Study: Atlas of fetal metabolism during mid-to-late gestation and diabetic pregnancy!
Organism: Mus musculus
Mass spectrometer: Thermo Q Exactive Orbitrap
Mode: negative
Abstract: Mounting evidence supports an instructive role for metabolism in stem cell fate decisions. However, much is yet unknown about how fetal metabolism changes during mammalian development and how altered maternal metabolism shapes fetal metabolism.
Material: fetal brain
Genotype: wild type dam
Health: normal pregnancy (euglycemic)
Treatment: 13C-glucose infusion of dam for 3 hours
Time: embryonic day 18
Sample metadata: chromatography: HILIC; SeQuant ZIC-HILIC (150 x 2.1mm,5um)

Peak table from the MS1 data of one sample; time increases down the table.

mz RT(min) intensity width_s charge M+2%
202.8998 18.96 4.0e4 24 - -
514.6802 18.96 3.9e4 58 - -
522.7510 18.96 3.9e4 38 - -
340.8117 18.96 3.7e4 24 - -
577.6854 18.96 3.4e4 31 - -
154.9345 18.96 3.2e4 24 - -
712.5937 18.96 3.2e4 51 - -
517.7167 18.96 3.0e4 45 - -
401.7817 18.96 3.0e4 27 - -
138.9573 18.96 3.0e4 34 - -
238.8835 18.96 2.9e4 68 - -
578.6849 18.96 2.9e4 34 - -
114.9785 18.96 2.7e4 41 - -
303.8242 18.96 2.5e4 20 - -
357.7926 18.96 2.4e4 27 - -
622.7067 18.96 2.4e4 44 - -
677.6414 18.96 2.4e4 41 - -
144.9527 18.96 2.2e4 24 - -
220.9212 18.96 2.0e4 17 - -
550.7210 18.96 2.0e4 34 - -
302.8557 18.96 1.9e4 17 - -
709.6412 18.96 1.9e4 23 - -
184.9870 18.96 1.8e4 151 - -
365.9645 18.96 1.8e4 24 - -
158.9683 18.96 1.7e4 27 - -
141.9718 19.02 1.6e5 37 - -
474.7272 19.02 1.5e5 55 - -
97.9821 19.02 1.5e5 37 - -
172.9154 19.02 9.6e4 96 - -
134.9683 19.02 9.5e4 34 - -
512.6823 19.02 9.4e4 58 - -
116.9614 19.02 9.0e4 41 - -
360.8600 19.02 8.6e4 24 - -
430.7372 19.02 8.3e4 58 - -
160.9412 19.02 7.6e4 31 - -
636.6826 19.02 7.1e4 51 - -
476.7252 19.02 6.9e4 51 - -
574.6827 19.02 6.9e4 55 - -
498.7069 19.02 6.8e4 61 - -
155.9170 19.02 6.4e4 24 - -
538.7250 19.02 6.3e4 55 - -
98.9469 19.02 6.2e4 27 - -
179.9090 19.02 5.7e4 27 - -
620.7089 19.02 5.4e4 55 - -
118.9999 19.02 5.1e4 34 - -
696.6199 19.02 4.7e4 55 - -
116.9487 19.02 4.6e4 44 - -
598.6629 19.02 4.6e4 55 - -
198.8721 19.02 4.6e4 24 - -
376.8080 19.02 4.3e4 27 - -
141.9530 19.02 3.9e4 30 - -
638.6808 19.02 3.8e4 55 - -
134.9237 19.02 3.8e4 34 - -
314.8494 19.02 3.7e4 72 - -
156.9179 19.02 3.4e4 30 - -
516.7173 19.02 3.3e4 48 - -
758.6198 19.02 3.3e4 48 - -
182.9087 19.02 3.3e4 27 - -
734.5751 19.02 3.2e4 51 - -
614.6362 19.02 3.2e4 51 - -
140.9438 19.02 3.1e4 34 - -
179.9279 19.02 3.0e4 24 - -
619.6770 19.02 2.8e4 24 - -
222.0192 19.02 2.8e4 51 - -
678.6386 19.02 2.7e4 38 - -
536.6999 19.02 2.7e4 48 - -
341.8184 19.02 2.6e4 38 - -
567.6940 19.02 2.5e4 34 - -
667.6497 19.02 2.5e4 27 - -
650.5934 19.02 2.4e4 45 - -
160.9756 19.02 2.4e4 27 - -
834.5316 19.02 2.4e4 45 - -
760.6193 19.02 2.3e4 48 - -
378.7672 19.02 2.2e4 20 - -
276.8936 19.02 2.2e4 34 - -
166.0643 19.02 2.1e4 72 - -
617.6715 19.02 2.1e4 45 - -
627.6633 19.02 2.1e4 48 - -
635.6512 19.02 1.9e4 38 - -
527.7084 19.02 1.7e4 55 - -
714.5923 19.02 1.7e4 45 - -
820.5552 19.02 1.7e4 31 - -
894.4679 19.02 1.5e4 51 - -
747.5963 19.02 1.4e4 27 - -
116.9750 19.07 7.8e4 31 - -
160.9246 19.07 6.5e4 34 - -
72.9611 19.07 6.3e4 31 - -
198.8944 19.07 5.2e4 27 - -
674.6380 19.07 4.7e4 55 - -
72.9702 19.07 4.5e4 17 - -
160.9421 19.07 4.2e4 21 - -
634.6198 19.07 4.2e4 51 - -
154.8920 19.07 3.6e4 24 - -
598.7267 19.07 3.0e4 27 - -
576.6807 19.07 3.0e4 55 - -
676.6360 19.07 2.9e4 51 - -
176.9371 19.07 2.8e4 38 - -
628.6622 19.07 2.6e4 31 - -
798.5741 19.07 2.4e4 28 - -
296.8221 19.07 2.3e4 17 - -
115.0149 19.07 2.2e4 37 - -
440.7675 19.07 2.2e4 31 - -
158.9099 19.07 2.0e4 17 - -
500.7436 19.07 1.6e4 34 - -
738.6376 19.07 1.5e4 45 - -
116.9447 19.13 1.4e5 21 - -
116.9506 19.13 5.5e4 41 - -
818.5571 19.13 2.6e4 44 - -
160.9625 19.13 2.4e4 21 - -
872.4864 19.13 2.2e4 48 - -
720.6641 19.13 2.0e4 55 - -
772.5310 19.13 1.9e4 41 - -
160.9350 19.13 1.9e4 21 - -
325.1826 19.13 1.8e4 156 - -
116.9668 19.19 5.0e4 34 - -
508.7308 19.19 2.4e4 41 - -
796.5763 19.19 2.4e4 51 - -
836.5287 19.19 2.0e4 51 - -
697.6192 19.19 2.0e4 34 - -
728.6183 19.19 1.9e4 31 - -
585.6729 19.19 1.8e4 31 - -
158.9356 19.19 1.4e4 69 - -
182.9543 19.25 6.0e4 163 - -
612.6381 19.25 4.2e4 55 - -
559.7080 19.25 2.4e4 44 - -
497.7399 19.25 2.0e4 44 - -
182.9796 19.25 1.9e4 51 - -
525.7036 19.25 1.8e4 38 - -
161.0029 19.31 2.3e4 45 - -
182.9458 19.31 1.8e4 38 - -
840.5362 19.31 1.0e4 14 - -
116.9257 19.36 3.2e4 45 - -
666.6502 19.36 1.5e4 17 - -
444.7782 19.42 1.0e4 34 - -
178.9017 19.53 1.6e4 194 - -
220.9270 19.53 8.7e3 38 - -
182.9963 19.59 2.2e4 116 - -
125.9581 19.59 1.9e4 72 - -
534.7071 19.59 1.0e4 34 - -
254.2476 19.59 9.5e3 35 - -
396.7939 19.65 1.8e4 41 - -
496.7518 19.65 1.4e4 48 - -
470.7587 19.65 1.3e4 20 - -
440.7845 19.65 8.6e3 14 - -
94.9686 19.65 8.0e3 135 - -
340.8281 19.71 2.3e4 72 - -
498.7349 19.71 1.9e4 48 - -
514.7073 19.71 1.7e4 31 - -
403.9206 19.71 1.4e4 31 - -
184.9678 19.71 1.2e4 17 - -
269.0533 19.71 9.4e3 41 - -
336.8073 19.76 2.1e4 38 - -
272.8364 19.76 1.9e4 48 - -
392.7725 19.76 1.6e4 31 - -
370.8030 19.76 1.5e4 27 - -
161.9430 19.76 1.4e4 17 - -
518.7319 19.76 1.2e4 27 - -
270.8475 19.76 1.1e4 27 - -
436.7865 19.76 9.7e3 31 - -
296.8477 19.76 9.2e3 20 - -
294.8501 19.82 2.7e4 38 - -
380.8207 19.82 2.2e4 35 - -
458.7980 19.82 1.3e4 45 - -
354.8172 19.82 1.1e4 31 - -
358.8368 19.82 8.6e3 153 - -
99.0060 19.82 8.1e3 24 - -
254.8614 19.87 4.4e4 51 - -
182.8960 19.87 3.9e4 34 - -
376.7974 19.87 2.5e4 38 - -
365.9650 19.87 1.9e4 45 - -
442.7666 19.87 1.9e4 31 - -
190.8903 19.87 1.5e4 41 - -
466.7598 19.87 1.1e4 21 - -
502.7581 19.87 9.6e3 14 - -
203.9069 19.87 8.5e3 14 - -
298.8752 19.93 3.9e4 34 - -
360.8232 19.93 2.8e4 31 - -
266.8915 19.93 1.5e4 24 - -
343.9574 19.93 1.5e4 28 - -
482.7599 19.93 1.3e4 21 - -
256.8944 19.93 1.2e4 31 - -
118.0073 19.93 1.2e4 285 - -
426.8066 19.93 1.1e4 28 - -
425.9025 19.93 8.5e3 14 - -
222.9225 19.93 8.3e3 39 - -
304.8680 19.99 5.1e4 31 - -
382.8162 19.99 3.9e4 28 - -
182.9882 19.99 3.6e4 35 - -
320.8323 19.99 2.2e4 48 - -
448.7873 19.99 2.1e4 28 - -
256.8620 19.99 1.6e4 24 - -
324.8545 19.99 1.3e4 28 - -
387.9475 19.99 1.2e4 17 - -
280.8741 19.99 1.2e4 24 - -
303.9649 19.99 1.2e4 35 - -
409.9287 19.99 1.1e4 17 - -
338.8430 19.99 1.1e4 17 - -
332.8637 19.99 1.0e4 35 - -
384.8138 19.99 8.6e3 14 - -
480.7787 19.99 8.5e3 38 - -
326.8498 20.05 6.7e4 28 - -
216.9296 20.05 5.3e4 42 - -
210.9246 20.05 4.9e4 35 - -
278.8762 20.05 4.0e4 31 - -
270.8918 20.05 3.9e4 39 - -
222.9094 20.05 2.7e4 31 - -
250.9174 20.05 2.6e4 42 - -
426.7934 20.05 1.9e4 24 - -
174.9165 20.05 1.8e4 39 - -
364.8467 20.05 1.5e4 42 - -
192.9143 20.05 1.3e4 35 - -
178.9324 20.05 1.3e4 28 - -
103.9972 20.05 1.1e4 208 - -
410.8204 20.05 1.1e4 42 - -
466.7859 20.05 9.6e3 18 - -
388.8500 20.05 9.5e3 21 - -
296.8547 20.05 8.8e3 14 - -
282.9017 20.11 3.4e4 35 - -
344.8494 20.11 2.8e4 49 - -
366.8423 20.11 2.8e4 25 - -
183.0303 20.11 2.2e4 28 - -
206.9098 20.11 2.0e4 38 - -
287.9914 20.11 1.7e4 35 - -
240.8884 20.11 1.5e4 39 - -
432.8134 20.11 1.5e4 21 - -
306.0016 20.11 1.3e4 39 - -
371.9732 20.11 1.1e4 21 - -
316.8773 20.11 1.0e4 49 - -
328.8477 20.11 9.9e3 21 - -
292.8737 20.11 9.6e3 49 - -
310.8836 20.11 9.1e3 66 - -
224.9075 20.11 8.3e3 53 - -
244.9045 20.16 1.0e5 45 - -
262.9022 20.16 4.3e4 39 - -
327.9833 20.16 2.1e4 56 - -
370.8505 20.16 1.6e4 56 - -
350.8686 20.16 1.5e4 56 - -
304.8590 20.16 1.5e4 42 - -
322.8696 20.16 1.4e4 32 - -
196.9305 20.16 1.3e4 42 - -
240.9205 20.16 1.2e4 39 - -
330.8581 20.16 9.4e3 52 - -
264.9003 20.16 9.2e3 32 - -
348.8726 20.16 8.2e3 46 - -
238.8877 20.23 4.9e4 53 - -
310.8760 20.23 4.0e4 56 - -
288.8939 20.23 2.6e4 139 - -
182.9460 20.23 1.7e4 52 - -
393.9546 20.23 1.1e4 56 - -
392.8313 20.23 1.1e4 108 - -
349.9911 20.23 9.4e3 56 - -
184.9512 20.29 1.6e4 146 - -
308.8806 20.29 1.1e4 42 - -
99.0065 20.29 8.4e3 119 - -
318.8560 20.34 8.5e3 74 - -
120.9706 20.52 1.6e5 476 - -
266.9280 20.52 2.9e4 156 - -
182.9807 20.52 1.1e4 28 - -
94.9816 20.52 8.1e3 31 - -
316.8910 20.58 1.3e4 170 - -
256.9146 20.58 8.8e3 153 - -
394.8467 20.69 8.4e3 115 - -
136.9604 20.75 1.2e4 163 - -
352.8925 20.75 1.0e4 156 - -
171.9585 20.81 1.3e4 193 - -
200.9558 20.87 7.8e4 156 - -
78.9574 20.87 1.8e4 235 - -
182.9367 20.92 4.5e4 67 - -
189.9571 20.92 1.2e4 156 - -
184.9889 20.92 1.2e4 52 - -
394.8572 20.92 8.2e3 42 - -
158.9423 20.98 2.3e4 177 - -
123.9448 20.98 1.0e4 60 - -
118.9498 21.04 1.8e4 183 - -
76.9897 21.04 1.2e4 201 - -
366.0453 21.04 9.5e3 145 - -
122.9658 21.10 1.9e5 187 - -
254.9178 21.10 1.1e5 173 - -
254.9300 21.10 2.0e4 150 - -
300.9152 21.10 1.7e4 153 - -
276.9001 21.10 1.5e4 166 - -
198.9480 21.10 1.4e4 166 - -
255.9173 21.10 1.3e4 166 - -
328.8861 21.10 1.3e4 129 - -
166.0601 21.10 1.2e4 94 - -
298.9388 21.10 1.0e4 132 - -
224.9141 21.16 1.7e4 180 - -
206.9359 21.16 1.2e4 156 - -
178.9739 21.22 2.9e4 163 - -
182.9958 21.27 2.2e4 45 - -
300.9032 21.34 1.6e4 153 - -
192.9180 21.34 1.2e4 153 - -
505.9861 21.45 1.1e4 204 - -
260.9225 21.45 1.1e4 160 - -
182.8958 21.51 3.5e4 14 - -
182.9435 21.51 2.0e4 24 - -
138.9811 21.51 1.3e4 221 - -
276.9252 21.51 1.2e4 149 - -
234.9557 21.51 1.0e4 142 - -
83.9925 21.51 9.3e3 160 - -
133.0166 21.51 8.7e3 167 - -
154.9705 21.56 3.7e4 150 - -
294.9223 21.56 1.0e4 143 - -
156.9471 21.56 9.6e3 136 - -
152.9818 21.62 3.5e4 153 - -
252.9422 21.62 2.2e4 156 - -
152.9254 21.62 9.9e3 135 - -
320.8894 21.62 8.5e3 136 - -
234.9434 21.68 3.7e4 163 - -
183.0300 21.68 3.6e4 21 - -
232.9482 21.68 1.8e4 150 - -
224.9464 21.68 1.1e4 153 - -
388.0278 21.68 8.1e3 156 - -
154.9580 21.74 4.8e4 177 - -
176.9403 21.74 2.5e4 160 - -
192.9743 21.74 2.5e4 153 - -
182.9349 21.80 4.4e4 215 - -
160.9631 21.80 2.3e4 160 - -
234.9313 21.80 1.8e4 156 - -
94.9816 21.80 8.0e3 24 - -
134.9838 21.85 7.2e4 160 - -
312.9088 21.85 1.2e4 149 - -
99.0069 21.85 9.1e3 87 - -
258.8901 21.85 8.2e3 135 - -
272.9284 21.91 8.1e3 115 - -
194.9508 21.97 1.1e5 166 - -
294.9100 21.97 3.6e4 170 - -
288.0690 21.97 2.3e4 177 - -
251.9458 21.97 1.8e4 173 - -
96.9584 21.97 1.2e4 232 - -
388.8517 21.97 8.6e3 142 - -
169.1216 21.97 8.1e3 48 - -
296.8810 22.03 2.1e4 211 - -
354.0403 22.03 1.1e4 156 - -
370.8913 22.03 9.1e3 139 - -
182.9557 22.09 5.2e4 59 - -
182.8979 22.09 3.3e4 73 - -
184.9528 22.09 1.3e4 17 - -
272.9154 22.09 1.0e4 115 - -
184.9507 22.14 1.5e4 69 - -
394.8574 22.14 8.3e3 69 - -
212.9489 22.20 2.2e4 149 - -
194.9629 22.20 2.1e4 150 - -
141.9647 22.20 1.6e4 160 - -
166.0601 22.20 1.5e4 58 - -
208.9522 22.20 1.2e4 142 - -
165.9417 22.20 1.1e4 156 - -
243.9792 22.26 2.9e4 317 - -
123.9447 22.26 1.6e4 17 - -
292.9149 22.26 1.5e4 142 - -
268.9190 22.31 1.3e4 118 - -
173.9684 22.31 1.2e4 146 - -
232.9356 22.31 9.7e3 159 - -
342.8707 22.31 8.0e3 156 - -
250.9464 22.37 1.7e5 180 - -
176.9343 22.37 5.8e4 166 - -
168.9595 22.37 4.4e4 153 - -
258.9467 22.37 1.6e4 153 - -
372.8745 22.37 1.1e4 160 - -
158.9743 22.43 2.6e4 156 - -
87.0183 22.43 1.2e4 271 - -
245.9762 22.43 1.1e4 211 - -
138.0291 22.43 1.0e4 93 - -
174.9654 22.43 8.0e3 93 - -
74.9922 22.49 6.8e4 194 - -
114.9499 22.49 4.4e4 180 - -
155.0444 22.49 8.4e3 83 - -
212.9613 22.49 8.0e3 87 - -
134.9594 22.54 4.4e4 184 - -
148.9601 22.54 3.2e4 146 - -
75.9930 22.54 1.1e4 163 - -
112.9343 22.54 1.0e4 163 - -
304.9187 22.54 8.5e3 114 - -
268.0699 22.60 3.7e4 149 - -
132.9826 22.60 2.2e4 146 - -
266.0369 22.60 1.0e4 149 - -
156.9414 22.66 1.9e5 160 - -
140.9638 22.66 1.4e5 160 - -
222.9136 22.66 1.1e5 156 - -
180.9565 22.66 1.0e5 160 1 -
246.9285 22.66 7.1e4 160 1 19
109.0390 22.66 6.8e4 69 - -
83.0234 22.66 4.5e4 58 - -
136.0499 22.66 4.2e4 51 - -
125.0339 22.66 3.4e4 93 - -
280.9042 22.66 2.7e4 149 - -
113.0339 22.66 2.7e4 117 - -
148.0499 22.66 2.7e4 51 - -
262.9064 22.66 2.6e4 142 - -
122.0342 22.66 2.4e4 45 - -
134.0342 22.66 2.3e4 69 - -
188.9529 22.66 2.2e4 146 - -
107.0234 22.66 2.2e4 27 - -
256.8894 22.66 2.1e4 125 - -
172.9750 22.66 2.1e4 146 - -
214.9323 22.66 2.0e4 142 - -
306.8958 22.66 2.0e4 152 - -
99.0183 22.66 1.9e4 72 - -
142.9614 22.66 1.8e4 156 - -
166.0600 22.66 1.8e4 87 - -
